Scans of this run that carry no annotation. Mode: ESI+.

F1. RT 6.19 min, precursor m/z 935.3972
INTENSE: 935.3981
FAINT: 481.2275,475.2640,217.1050,933.4104,123.0882,337.2706,449.2562,435.1713,894.4092

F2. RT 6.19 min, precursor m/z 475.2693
INTENSE: 123.0907,149.0708
MODERATE: 108.0678,297.1294,271.1432
FAINT: 124.0933,337.2725,106.0663,419.2061,219.0754

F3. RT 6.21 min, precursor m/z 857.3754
INTENSE: 857.3761
FAINT: 239.0886,155.0710,173.0778,123.0904,217.1133,356.9073

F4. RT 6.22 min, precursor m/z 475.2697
INTENSE: 123.0909,149.0708
MODERATE: 155.0708,297.1291,108.0688,271.1455
FAINT: 337.2698,475.2731,119.0847,272.1414

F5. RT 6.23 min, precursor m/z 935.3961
INTENSE: 935.3946
MODERATE: 155.0720,111.0448,933.4159,371.2328,173.0778,297.1455
FAINT: 80.9490,650.3039,525.2247

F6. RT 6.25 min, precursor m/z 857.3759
INTENSE: 857.3754
FAINT: 155.0708,217.1108,264.1118,639.2921,173.0805,855.3716,259.1129,111.0444,219.0762

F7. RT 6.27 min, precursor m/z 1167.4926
INTENSE: 1167.4939
FAINT: 592.2346,217.1065,1146.5150,1147.5109,592.7330

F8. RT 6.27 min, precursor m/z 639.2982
INTENSE: 639.2983
MODERATE: 155.0707
FAINT: 173.0818,111.0444,389.1815,217.1066,592.2382,403.1967,156.0742,433.2047

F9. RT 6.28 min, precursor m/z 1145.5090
INTENSE: 217.1073,433.2069,155.0710,219.0765,649.3051,1145.5083,865.4043,435.1765
MODERATE: 261.1336,173.0811

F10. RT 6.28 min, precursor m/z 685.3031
INTENSE: 685.3034
FAINT: 155.0692,683.2939,173.0823,217.1082,683.7953,433.2090,381.1526,444.1815,593.2390

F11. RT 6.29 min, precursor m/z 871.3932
INTENSE: 871.3946

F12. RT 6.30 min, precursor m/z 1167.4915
INTENSE: 1167.4923
FAINT: 592.2341,217.1065,592.7320,281.1112,650.3087,1147.5177,155.0694,497.2062,1146.5132

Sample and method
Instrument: maXis
Run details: method: C18 reversed phase, positive mode, LC-MS/MS, maXis Impact; run type: blank
Title: Swab background analysis of catchall buccal swabs
Tags: Swab background
MassIVE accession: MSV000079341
